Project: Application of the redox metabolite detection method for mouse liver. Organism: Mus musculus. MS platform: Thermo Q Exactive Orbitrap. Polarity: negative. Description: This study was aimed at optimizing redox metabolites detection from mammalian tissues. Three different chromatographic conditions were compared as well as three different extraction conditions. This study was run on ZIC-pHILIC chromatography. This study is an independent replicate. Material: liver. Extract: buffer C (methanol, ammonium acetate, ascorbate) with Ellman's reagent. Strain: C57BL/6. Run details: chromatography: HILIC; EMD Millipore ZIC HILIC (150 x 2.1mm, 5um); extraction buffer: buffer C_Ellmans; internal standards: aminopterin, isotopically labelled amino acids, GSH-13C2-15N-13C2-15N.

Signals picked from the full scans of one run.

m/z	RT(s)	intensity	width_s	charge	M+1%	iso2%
261.980	930	4.0e4	5	-	-	-
303.975	930	4.0e4	8	-	-	-
224.083	933	3.9e4	20	-	-	-
100.986	935	2.1e5	205	-	-	-
135.971	938	3.9e5	9	-	-	-
90.971	938	2.5e5	11	-	-	-
503.055	938	1.1e5	3	-	-	-
570.999	938	7.0e4	5	-	-	-
286.920	938	5.4e4	5	-	-	-
362.994	938	5.2e4	4	-	-	-
258.985	938	4.5e4	3	-	-	-
304.061	938	3.9e4	6	-	-	-
89.025	942	5.1e5	11	-	-	-
286.920	945	5.4e4	6	-	-	-
177.029	945	5.2e4	8	-	-	-
790.942	948	6.3e5	6	1	35	-
89.024	948	5.1e5	6	-	-	-
169.992	948	3.2e5	11	-	-	-
135.030	948	2.5e5	308	-	-	-
259.984	948	2.4e5	6	-	-	-
570.998	948	2.3e5	3	1	21	-
364.991	948	1.9e5	8	1	18	8
100.986	948	1.9e5	75	-	-	-
152.989	948	1.7e5	9	-	-	-
260.993	948	1.7e5	6	1	11	8
503.055	948	1.3e5	6	-	-	-
138.986	948	1.2e5	9	-	-	-
276.987	948	1.1e5	3	-	-	-
286.060	948	1.0e5	6	-	-	-
426.937	948	1.0e5	3	-	-	-
362.993	948	8.0e4	3	-	-	-
229.987	948	7.6e4	4	-	-	-
346.056	948	7.3e4	6	-	-	-
321.985	948	7.3e4	6	-	-	-
275.013	948	7.2e4	3	-	-	-
350.976	948	6.6e4	8	-	-	-
110.991	948	5.9e4	6	-	-	-
527.044	948	4.5e4	5	-	-	-
304.061	948	4.4e4	3	-	-	-
98.743	948	4.1e4	6	-	-	-
277.995	948	4.0e4	5	-	-	-
106.996	948	3.9e4	8	-	-	-
286.060	951	7.8e4	3	-	-	-
351.058	951	4.7e4	9	-	-	-
89.024	953	5.3e5	6	-	-	-
96.978	954	6.3e4	21	-	-	-
396.971	956	8.4e4	5	-	-	-
257.982	960	3.0e5	3	1	12	-
364.991	960	1.2e5	3	-	-	-
259.984	960	9.7e4	3	-	-	-
260.993	960	6.8e4	3	-	-	-
570.999	960	5.4e4	2	-	-	-
426.938	960	4.5e4	4	-	-	-
503.055	960	4.2e4	3	-	-	-
135.971	963	4.5e5	5	-	-	-
162.960	963	1.5e5	9	-	-	-
89.025	965	5.1e5	14	-	-	-
257.982	965	4.3e5	3	-	-	-
364.991	965	1.8e5	3	-	-	-
259.985	965	1.4e5	3	-	-	-
260.993	965	1.1e5	3	-	-	-
503.055	965	1.0e5	6	-	-	-
286.060	965	1.0e5	5	-	-	-
426.937	965	7.9e4	3	-	-	-
155.000	965	7.5e4	5	-	-	-
458.903	965	7.1e4	3	-	-	-
362.994	965	5.9e4	6	-	-	-
276.987	965	5.1e4	3	-	-	-
346.057	965	5.1e4	3	-	-	-
275.013	965	4.9e4	5	-	-	-
350.976	965	4.8e4	3	-	-	-
460.900	965	4.4e4	5	-	-	-
73.030	966	8.2e4	507	-	-	-
306.985	969	6.4e5	5	1	11	8
260.993	969	7.2e4	5	-	-	-
259.984	969	6.6e4	5	-	-	-
135.971	971	4.2e5	11	-	-	-
96.978	971	7.3e4	9	-	-	-
458.903	971	4.3e4	3	-	-	-
297.883	971	3.8e4	7	-	-	-
89.024	975	4.7e5	11	-	-	-
90.971	975	2.4e5	65	-	-	-
74.994	975	4.2e4	121	-	-	-
96.977	977	5.5e4	12	-	-	-
257.982	980	5.0e5	3	1	15	6
364.991	980	1.7e5	3	1	13	-
259.985	980	1.6e5	3	-	-	-
152.989	980	1.4e5	6	-	-	-
260.993	980	1.3e5	3	-	-	-
286.060	980	8.8e4	6	-	-	-
503.055	980	8.6e4	6	-	-	-
276.987	980	7.6e4	5	-	-	-
426.938	980	6.7e4	5	-	-	-
138.986	980	6.5e4	6	-	-	-
350.976	980	5.3e4	3	-	-	-
275.013	980	4.6e4	6	-	-	-
229.987	980	4.3e4	3	-	-	-
346.056	980	4.3e4	6	-	-	-
321.985	980	4.1e4	5	-	-	-
143.108	983	5.7e5	246	-	-	-
94.993	986	2.0e5	54	-	-	-
172.958	989	3.8e5	193	-	-	-
135.971	994	4.4e5	8	-	-	-
115.076	994	3.4e5	57	-	-	-
162.960	994	1.5e5	21	-	-	-
257.981	995	1.6e5	5	1	15	9
397.964	995	7.9e4	5	-	-	-
259.984	995	5.3e4	6	-	-	-
307.989	995	4.4e4	5	-	-	-
176.028	995	2.1e5	8	1	15	-
364.991	995	1.1e5	3	-	-	-
96.977	995	6.1e4	12	-	-	-
89.024	998	5.1e5	8	-	-	-
162.960	1001	1.3e5	12	-	-	-
96.977	1001	5.3e4	8	-	-	-
135.971	1003	4.2e5	17	-	-	-
416.947	1003	1.2e5	23	-	-	-
396.971	1003	7.1e4	5	-	-	-
89.024	1006	4.9e5	6	-	-	-
89.024	1010	4.9e5	5	-	-	-
303.975	1010	4.2e4	24	-	-	-
306.986	1012	4.6e5	6	1	10	2
121.030	1012	2.7e5	14	-	-	-
176.028	1012	2.2e5	6	1	16	-
257.982	1012	1.7e5	6	-	-	-
364.991	1012	1.4e5	3	1	11	-
350.976	1012	1.0e5	23	1	18	-
503.055	1012	9.4e4	3	-	-	-
259.984	1012	8.2e4	15	-	-	-
332.063	1012	6.1e4	3	-	-	-
286.060	1012	5.0e4	3	-	-	-
213.982	1012	4.3e4	6	-	-	-
133.014	1012	4.0e4	6	-	-	-
169.087	1013	4.3e4	42	-	-	-
96.977	1015	5.5e4	6	-	-	-
121.030	1016	2.4e5	6	-	-	-
135.971	1018	3.8e5	24	-	-	-
101.061	1019	1.7e5	297	-	-	-
170.028	1021	4.1e4	485	-	-	-
94.993	1025	2.6e5	32	-	-	-
162.960	1025	1.3e5	18	-	-	-
89.024	1028	4.7e5	14	-	-	-
160.062	1028	5.5e4	330	-	-	-
100.986	1030	1.7e5	32	-	-	-
396.971	1032	7.2e4	6	-	-	-
307.989	1032	4.5e4	8	-	-	-
364.991	1032	3.9e4	6	-	-	-
239.140	1034	3.8e4	31	-	-	-
406.903	1038	7.5e4	94	-	-	-
328.925	1042	1.4e5	225	-	-	-
91.022	1048	5.7e5	6	-	-	-
162.960	1048	1.1e5	18	-	-	-
89.024	1051	4.5e5	6	-	-	-
135.971	1052	3.9e5	20	-	-	-
286.060	1054	6.0e4	3	-	-	-
503.055	1054	6.0e4	3	-	-	-
332.063	1054	4.3e4	8	-	-	-
396.970	1054	5.7e4	6	-	-	-
168.961	1057	3.8e4	101	-	-	-
364.991	1060	3.7e5	3	1	16	-
257.981	1060	2.5e5	3	-	-	-
503.055	1060	2.0e5	3	-	-	-
259.984	1060	1.0e5	3	-	-	-
426.937	1060	9.6e4	3	-	-	-
260.993	1060	8.5e4	3	-	-	-
332.063	1060	7.9e4	3	-	-	-
362.993	1060	7.3e4	5	-	-	-
570.998	1060	6.0e4	6	-	-	-
286.060	1060	5.8e4	3	-	-	-
304.061	1060	5.8e4	4	-	-	-
275.013	1060	5.4e4	3	-	-	-
321.985	1060	4.4e4	6	-	-	-
276.987	1060	4.4e4	6	-	-	-
458.903	1060	4.4e4	5	-	-	-
115.076	1060	2.8e5	35	-	-	-
135.971	1063	5.0e5	11	-	-	-
257.981	1063	3.3e5	3	1	14	27
121.030	1063	2.5e5	12	-	-	-
364.991	1063	2.1e5	3	-	-	-
503.055	1063	1.6e5	4	-	-	-
397.964	1063	1.4e5	3	-	-	-
124.007	1063	1.3e5	6	-	-	-
332.063	1063	1.2e5	3	-	-	-
195.051	1063	1.2e5	6	-	-	-
152.989	1063	1.1e5	6	-	-	-
426.938	1063	9.1e4	3	-	-	-
116.960	1063	8.6e4	9	-	-	-
204.913	1063	7.7e4	336	-	-	-
346.056	1063	6.7e4	3	-	-	-
86.000	1063	6.5e4	78	-	-	-
286.061	1063	6.4e4	3	-	-	-
171.006	1063	6.2e4	5	-	-	-
304.061	1063	5.9e4	3	-	-	-
138.986	1063	5.8e4	5	-	-	-
133.014	1063	5.5e4	6	-	-	-
182.010	1063	5.1e4	12	-	-	-
458.902	1063	4.8e4	4	-	-	-
239.140	1063	4.1e4	8	-	-	-
286.920	1063	3.9e4	3	-	-	-
89.025	1069	4.6e5	11	-	-	-
